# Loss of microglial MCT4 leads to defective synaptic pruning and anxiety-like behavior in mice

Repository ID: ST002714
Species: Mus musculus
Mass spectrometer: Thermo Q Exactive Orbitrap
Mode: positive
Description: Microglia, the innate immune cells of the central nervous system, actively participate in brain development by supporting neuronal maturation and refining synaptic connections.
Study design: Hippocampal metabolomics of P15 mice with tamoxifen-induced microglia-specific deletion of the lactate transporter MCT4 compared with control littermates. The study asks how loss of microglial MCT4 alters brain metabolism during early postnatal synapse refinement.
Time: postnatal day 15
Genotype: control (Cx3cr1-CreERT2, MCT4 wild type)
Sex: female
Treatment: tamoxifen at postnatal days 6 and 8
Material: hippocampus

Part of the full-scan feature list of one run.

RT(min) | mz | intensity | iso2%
0.61 | 151.950 | 6.4e4 | -
0.61 | 144.102 | 2.0e5 | -
0.61 | 190.979 | 1.8e5 | -
0.61 | 154.984 | 1.1e5 | -
0.61 | 149.953 | 1.1e5 | -
0.61 | 126.990 | 8.3e4 | -
0.61 | 350.887 | 8.0e4 | -
0.61 | 174.160 | 7.5e4 | -
0.62 | 188.176 | 5.5e5 | -
0.62 | 247.038 | 5.3e5 | -
0.62 | 133.097 | 4.8e5 | -
0.62 | 161.129 | 4.0e5 | -
0.62 | 198.087 | 3.2e5 | -
0.62 | 298.097 | 3.1e5 | -
0.62 | 129.102 | 3.1e5 | -
0.62 | 241.129 | 2.7e5 | -
0.62 | 182.056 | 9.7e4 | -
0.62 | 121.069 | 5.2e5 | -
0.62 | 200.041 | 4.5e5 | -
0.62 | 110.071 | 3.4e5 | -
0.62 | 224.103 | 1.5e5 | -
0.62 | 229.155 | 1.4e5 | -
0.62 | 70.065 | 1.1e5 | -
0.62 | 245.186 | 9.2e4 | -
0.63 | 304.895 | 5.1e5 | -
0.63 | 446.888 | 4.1e5 | -
0.63 | 388.856 | 3.9e5 | -
0.63 | 472.817 | 3.7e5 | -
0.63 | 404.830 | 3.5e5 | -
0.63 | 205.155 | 3.5e5 | -
0.63 | 488.791 | 2.9e5 | -
0.63 | 456.843 | 2.6e5 | -
0.63 | 252.881 | 2.5e5 | -
0.63 | 197.101 | 2.4e5 | -
0.63 | 246.181 | 2.1e5 | -
0.63 | 372.882 | 1.9e5 | -
0.63 | 65.061 | 9.9e4 | -
0.63 | 176.116 | 7.7e4 | -
0.63 | 664.731 | 5.5e5 | -
0.63 | 352.816 | 4.7e5 | -
0.63 | 648.757 | 4.6e5 | -
0.63 | 564.795 | 4.6e5 | -
0.63 | 530.849 | 4.4e5 | -
0.63 | 268.855 | 3.8e5 | -
0.63 | 231.989 | 3.7e5 | -
0.63 | 235.057 | 3.3e5 | -
0.63 | 328.885 | 3.1e5 | -
0.63 | 632.783 | 3.0e5 | -
0.63 | 194.033 | 2.5e5 | -
0.63 | 396.872 | 2.5e5 | -
0.63 | 251.031 | 2.0e5 | -
0.63 | 420.804 | 2.0e5 | -
0.63 | 374.973 | 1.9e5 | -
0.63 | 504.765 | 1.8e5 | -
0.63 | 235.165 | 1.7e5 | -
0.63 | 572.753 | 1.2e5 | -
0.63 | 284.137 | 1.1e5 | -
0.64 | 213.075 | 4.1e5 | -
0.64 | 201.089 | 3.1e5 | -
0.64 | 108.949 | 2.6e5 | -
0.64 | 139.123 | 2.0e5 | -
0.64 | 200.076 | 1.3e5 | -
0.64 | 218.186 | 7.5e4 | -
0.65 | 152.032 | 5.1e5 | -
0.65 | 326.979 | 4.5e5 | -
0.65 | 399.145 | 4.5e5 | -
0.65 | 316.055 | 3.7e5 | -
0.65 | 224.027 | 3.2e5 | -
0.65 | 254.019 | 2.9e5 | -
0.65 | 141.139 | 2.8e5 | -
0.65 | 159.026 | 2.4e5 | -
0.65 | 120.966 | 2.0e5 | -
0.65 | 261.030 | 1.8e5 | -
0.65 | 112.896 | 1.3e5 | -
0.66 | 509.088 | 5.2e5 | -
0.66 | 539.052 | 5.1e5 | -
0.66 | 231.064 | 4.9e5 | -
0.66 | 561.003 | 4.3e5 | -
0.66 | 216.063 | 3.9e5 | -
0.66 | 525.043 | 3.9e5 | -
0.66 | 400.028 | 3.7e5 | -
0.66 | 288.095 | 3.0e5 | -
0.66 | 456.084 | 2.8e5 | -
0.66 | 214.059 | 2.8e5 | -
0.66 | 277.139 | 2.6e5 | -
0.66 | 165.973 | 2.5e5 | -
0.66 | 171.076 | 5.5e5 | -
0.66 | 304.956 | 4.9e5 | -
0.66 | 80.050 | 4.9e5 | -
0.66 | 132.520 | 4.6e5 | -
0.66 | 398.090 | 4.4e5 | -
0.66 | 261.994 | 4.2e5 | -
0.66 | 123.515 | 4.2e5 | -
0.66 | 345.983 | 4.1e5 | -
0.66 | 416.003 | 3.9e5 | -
0.66 | 253.032 | 3.5e5 | -
0.66 | 68.050 | 3.4e5 | -
0.66 | 539.109 | 3.4e5 | -
0.66 | 131.047 | 3.0e5 | -
0.66 | 309.088 | 3.0e5 | -
0.66 | 283.045 | 2.9e5 | -
0.66 | 165.509 | 2.9e5 | -
0.67 | 289.079 | 4.9e5 | -
0.67 | 279.048 | 3.5e5 | -
0.67 | 427.095 | 3.1e5 | -
0.67 | 131.034 | 3.0e5 | -
0.67 | 127.019 | 2.6e5 | -
0.67 | 223.966 | 1.9e5 | -
0.67 | 452.008 | 4.0e5 | -
0.67 | 295.057 | 4.0e5 | -
0.67 | 235.092 | 2.6e5 | -
0.67 | 276.119 | 2.5e5 | -
0.67 | 288.983 | 2.0e5 | -
0.67 | 243.074 | 1.9e5 | -
0.68 | 326.994 | 5.5e5 | -
0.68 | 127.022 | 5.0e5 | -
0.68 | 298.993 | 3.4e5 | -
0.68 | 128.998 | 3.3e5 | -
0.68 | 246.022 | 3.0e5 | -
0.68 | 445.974 | 2.9e5 | -
0.68 | 167.049 | 2.8e5 | -
0.68 | 75.055 | 2.5e5 | -
0.68 | 330.010 | 2.2e5 | -
0.68 | 144.066 | 4.5e5 | -
0.68 | 144.028 | 4.1e5 | -
0.68 | 204.995 | 3.6e5 | -
0.68 | 102.066 | 3.3e5 | -
0.68 | 311.022 | 2.9e5 | -
0.68 | 143.030 | 2.5e5 | -
0.68 | 320.960 | 2.0e5 | -
0.68 | 256.944 | 1.5e5 | -
0.69 | 292.103 | 3.8e5 | -
0.69 | 274.092 | 3.5e5 | -
0.69 | 201.991 | 2.7e5 | -
0.69 | 326.010 | 1.6e5 | -
0.69 | 134.117 | 3.4e5 | -
0.69 | 237.955 | 3.4e5 | -
0.69 | 97.028 | 2.6e5 | -
0.69 | 347.025 | 2.2e5 | -
0.69 | 73.065 | 1.9e5 | -
0.69 | 214.051 | 1.7e5 | -
0.69 | 143.049 | 1.6e5 | -
0.70 | 99.014 | 3.1e5 | -
0.70 | 231.097 | 3.0e5 | -
0.70 | 282.119 | 5.2e5 | -
0.70 | 656.138 | 5.0e5 | -
0.70 | 233.059 | 4.8e5 | -
0.70 | 231.170 | 4.8e5 | -
0.70 | 95.013 | 4.7e5 | -
0.70 | 433.106 | 4.7e5 | -
0.70 | 262.165 | 4.6e5 | -
0.70 | 307.083 | 4.5e5 | -
0.70 | 76.021 | 4.4e5 | -
0.70 | 163.054 | 4.1e5 | -
0.70 | 245.161 | 4.1e5 | -
0.70 | 187.108 | 3.9e5 | -
0.70 | 148.097 | 3.6e5 | -
0.70 | 233.113 | 3.4e5 | -
0.70 | 193.068 | 3.4e5 | -
0.70 | 119.036 | 3.3e5 | -
0.70 | 213.124 | 3.2e5 | -
0.70 | 137.516 | 3.1e5 | -
0.70 | 121.040 | 3.0e5 | -
0.70 | 166.073 | 3.0e5 | -
0.70 | 416.141 | 3.0e5 | -
0.70 | 224.077 | 2.9e5 | -
0.70 | 124.053 | 2.9e5 | -
0.70 | 265.085 | 2.9e5 | -
0.70 | 85.028 | 2.7e5 | -
0.70 | 275.160 | 2.6e5 | -
0.70 | 174.149 | 2.5e5 | -
0.70 | 410.107 | 2.4e5 | -
0.70 | 189.087 | 2.4e5 | -
0.70 | 174.088 | 2.4e5 | -
0.70 | 261.539 | 2.3e5 | -
0.70 | 162.022 | 2.2e5 | -
0.70 | 487.025 | 2.2e5 | -
0.70 | 77.021 | 2.1e5 | -
0.70 | 233.150 | 2.0e5 | -
0.70 | 145.097 | 1.9e5 | -
0.70 | 490.073 | 1.8e5 | -
0.70 | 144.102 | 1.8e5 | -
0.70 | 166.086 | 1.7e5 | -
0.70 | 157.013 | 1.6e5 | -
0.70 | 166.015 | 1.4e5 | -
0.70 | 368.029 | 1.3e5 | -
0.70 | 84.081 | 1.2e5 | -
0.71 | 189.040 | 4.6e5 | -
0.71 | 245.077 | 4.1e5 | -
0.71 | 110.522 | 4.0e5 | -
0.71 | 157.010 | 4.0e5 | -
0.71 | 218.139 | 3.9e5 | -
0.71 | 256.103 | 3.7e5 | -
0.71 | 199.021 | 3.6e5 | -
0.71 | 277.032 | 3.5e5 | -
0.71 | 449.110 | 3.3e5 | -
0.71 | 362.010 | 3.2e5 | -
0.71 | 177.523 | 2.9e5 | -
0.71 | 219.134 | 2.9e5 | -
0.71 | 459.987 | 2.2e5 | -
0.71 | 261.144 | 2.1e5 | -
0.71 | 122.097 | 1.8e5 | -
0.71 | 267.059 | 1.2e5 | -
0.71 | 115.076 | 1.2e5 | -
0.71 | 278.064 | 1.2e5 | -
0.71 | 124.039 | 1.0e5 | -
0.71 | 260.992 | 3.5e5 | -
0.71 | 387.011 | 2.9e5 | -
0.71 | 225.016 | 2.4e5 | -
0.71 | 354.989 | 2.3e5 | -
0.71 | 190.071 | 2.1e5 | -
0.71 | 236.977 | 1.7e5 | -
0.71 | 389.050 | 1.6e5 | -
0.71 | 369.962 | 1.5e5 | -
0.71 | 370.994 | 1.4e5 | -
0.71 | 148.043 | 1.3e5 | -
0.71 | 133.927 | 1.3e5 | -
0.71 | 210.061 | 1.2e5 | -
0.71 | 397.987 | 1.2e5 | -
0.72 | 163.133 | 4.8e5 | -
0.72 | 235.993 | 4.4e5 | -
0.72 | 283.019 | 4.3e5 | -
0.72 | 265.951 | 3.2e5 | -
0.72 | 284.134 | 3.2e5 | -
0.72 | 140.011 | 3.0e5 | -
0.72 | 261.037 | 2.7e5 | -
0.72 | 221.004 | 2.5e5 | -
0.72 | 306.978 | 2.3e5 | -
0.72 | 153.066 | 2.2e5 | -
0.72 | 405.023 | 2.2e5 | -
0.72 | 352.055 | 1.9e5 | -
0.72 | 390.034 | 1.8e5 | -
0.72 | 113.000 | 1.6e5 | -
0.72 | 302.018 | 1.4e5 | -
0.72 | 229.907 | 1.3e5 | -
0.72 | 215.980 | 1.3e5 | -
0.72 | 377.028 | 1.2e5 | -
0.72 | 283.263 | 1.1e5 | -
0.72 | 213.983 | 3.9e5 | -
0.72 | 170.961 | 1.9e5 | -
0.72 | 236.972 | 1.5e5 | -
0.72 | 367.150 | 1.4e5 | -
0.72 | 101.060 | 9.5e4 | -
0.73 | 163.956 | 1.4e5 | -
0.73 | 95.031 | 1.1e5 | -
0.73 | 160.006 | 1.9e5 | -
0.73 | 355.983 | 8.0e4 | -
0.74 | 141.994 | 2.0e5 | -
0.74 | 120.966 | 1.2e5 | -
0.74 | 127.039 | 1.0e5 | -
0.74 | 185.991 | 9.9e4 | -
0.74 | 109.029 | 8.1e4 | -
0.74 | 192.987 | 8.0e4 | -
0.74 | 227.034 | 7.9e4 | -
0.74 | 80.948 | 7.9e4 | -
0.74 | 178.009 | 6.4e4 | -
0.75 | 86.026 | 3.6e5 | -
0.75 | 130.018 | 1.5e5 | -
0.75 | 225.956 | 1.4e5 | -
0.75 | 90.008 | 1.3e5 | -
0.75 | 162.034 | 1.2e5 | -
0.75 | 84.057 | 1.2e5 | -
0.75 | 172.004 | 9.6e4 | -
0.75 | 176.499 | 8.5e4 | -
0.75 | 106.023 | 8.1e4 | -
0.75 | 113.960 | 5.4e4 | -
0.75 | 209.984 | 1.0e5 | -
0.75 | 130.978 | 9.6e4 | -
0.75 | 126.987 | 9.2e4 | -
0.75 | 116.986 | 8.8e4 | -
0.75 | 332.933 | 7.7e4 | -
0.76 | 88.076 | 5.4e5 | -
0.76 | 104.963 | 2.1e5 | -
0.76 | 177.958 | 2.1e5 | -
0.76 | 112.007 | 1.5e5 | -
0.76 | 239.936 | 1.4e5 | -
0.76 | 138.496 | 1.4e5 | -
0.76 | 234.539 | 1.2e5 | -
0.76 | 232.961 | 1.1e5 | -
0.76 | 153.034 | 9.7e4 | -
0.76 | 243.006 | 8.1e4 | -
0.76 | 118.979 | 7.3e4 | -
0.76 | 236.957 | 6.7e4 | -
0.76 | 144.024 | 6.6e4 | -
0.76 | 140.022 | 6.4e4 | -
0.76 | 500.950 | 5.5e4 | -
0.76 | 142.948 | 3.9e5 | -
0.76 | 158.013 | 3.0e5 | -
0.76 | 126.537 | 2.2e5 | -
0.76 | 291.907 | 1.5e5 | -
0.76 | 238.000 | 1.3e5 | -
0.76 | 140.996 | 1.3e5 | -
0.76 | 393.018 | 1.1e5 | -
0.76 | 253.972 | 1.0e5 | -
0.76 | 428.028 | 1.0e5 | -
0.76 | 164.930 | 9.6e4 | -
0.76 | 261.917 | 9.6e4 | -
0.76 | 182.979 | 8.6e4 | -
0.76 | 75.044 | 8.5e4 | -
0.76 | 267.989 | 6.9e4 | -
0.76 | 448.978 | 6.7e4 | -
0.76 | 131.534 | 6.2e4 | -
0.76 | 148.988 | 4.8e4 | -
0.76 | 283.961 | 4.8e4 | -
0.77 | 106.539 | 2.3e5 | -
0.77 | 90.009 | 1.6e5 | -
0.77 | 341.989 | 6.8e4 | -
0.77 | 229.975 | 3.2e5 | -
0.77 | 444.000 | 1.9e5 | -
0.77 | 386.047 | 1.7e5 | -
0.77 | 171.006 | 1.6e5 | -
0.77 | 312.943 | 7.7e4 | -
0.77 | 312.004 | 6.1e4 | -
0.77 | 351.059 | 5.7e4 | -
0.78 | 365.069 | 9.3e4 | -
0.78 | 178.993 | 6.9e4 | -
0.78 | 182.029 | 1.6e5 | -
0.78 | 76.076 | 1.1e5 | -
0.78 | 235.031 | 9.7e4 | -
0.78 | 152.948 | 5.2e4 | -
0.78 | 107.518 | 4.5e4 | -
0.80 | 186.993 | 1.3e5 | -
0.80 | 214.518 | 7.3e4 | -
0.80 | 90.529 | 4.1e4 | -
0.81 | 222.504 | 1.2e5 | -
0.81 | 186.009 | 6.3e4 | -
0.81 | 383.992 | 7.0e4 | -
0.81 | 346.047 | 5.8e4 | -
0.82 | 214.004 | 3.7e5 | -
0.82 | 308.073 | 9.3e4 | -
0.82 | 173.523 | 7.9e4 | -
0.82 | 154.997 | 7.5e4 | -
0.82 | 241.216 | 4.8e4 | -
0.82 | 181.123 | 4.6e4 | -
0.82 | 199.133 | 3.8e4 | -
0.82 | 349.934 | 1.2e5 | -
0.82 | 353.005 | 1.1e5 | -
0.82 | 613.160 | 1.1e5 | -
0.82 | 308.109 | 9.7e4 | -
0.82 | 537.059 | 9.0e4 | -
0.82 | 149.033 | 8.2e4 | -
0.82 | 233.059 | 8.0e4 | -
0.82 | 182.528 | 7.7e4 | -
0.82 | 578.022 | 7.6e4 | -
0.82 | 311.090 | 7.4e4 | -
0.83 | 297.962 | 3.6e5 | -
0.83 | 327.951 | 2.9e5 | -
0.83 | 274.972 | 2.1e5 | -
0.83 | 368.978 | 1.4e5 | -
0.83 | 281.990 | 1.4e5 | -
0.83 | 218.024 | 1.4e5 | -
0.83 | 296.056 | 1.4e5 | -
0.83 | 199.016 | 1.3e5 | -
0.83 | 411.032 | 1.1e5 | -
0.83 | 521.086 | 9.8e4 | -
0.83 | 182.014 | 9.2e4 | -
0.83 | 275.980 | 9.0e4 | -
0.83 | 104.053 | 8.0e4 | -
0.83 | 182.104 | 7.9e4 | -
0.83 | 312.028 | 7.8e4 | -
0.83 | 269.006 | 7.8e4 | -
0.83 | 242.502 | 7.7e4 | -
0.83 | 231.028 | 7.5e4 | -
0.83 | 194.938 | 7.0e4 | -
0.83 | 656.138 | 6.4e4 | -
0.83 | 562.049 | 6.0e4 | -
0.83 | 333.962 | 5.5e4 | -
0.83 | 189.980 | 5.4e4 | -
0.83 | 181.084 | 5.3e4 | -
0.84 | 389.050 | 3.8e5 | -
0.84 | 195.029 | 3.6e5 | -
0.84 | 133.032 | 3.6e5 | -
0.84 | 230.010 | 3.4e5 | -
0.84 | 373.085 | 3.1e5 | -
0.84 | 427.005 | 2.2e5 | -
0.84 | 395.067 | 1.7e5 | -
0.84 | 246.019 | 1.3e5 | -
0.84 | 260.007 | 1.3e5 | -
0.84 | 295.066 | 1.3e5 | -
0.84 | 404.015 | 9.8e4 | -
0.84 | 90.008 | 9.2e4 | -
0.84 | 273.039 | 7.6e4 | -
0.84 | 273.999 | 7.6e4 | -
0.84 | 502.999 | 6.7e4 | -
0.84 | 190.003 | 5.4e4 | -
0.84 | 211.039 | 3.0e5 | -
0.84 | 213.019 | 2.7e5 | -
0.84 | 203.996 | 2.7e5 | -
0.84 | 123.060 | 2.7e5 | -
0.84 | 318.999 | 2.6e5 | -
0.84 | 123.051 | 2.3e5 | -
0.84 | 230.983 | 2.1e5 | -
0.84 | 170.013 | 1.9e5 | -
0.84 | 233.982 | 1.6e5 | -
0.84 | 320.007 | 1.5e5 | -
0.84 | 326.016 | 1.5e5 | -
0.84 | 123.081 | 1.4e5 | -
0.84 | 141.091 | 1.4e5 | -
0.84 | 232.013 | 1.2e5 | -
0.84 | 311.979 | 1.2e5 | -
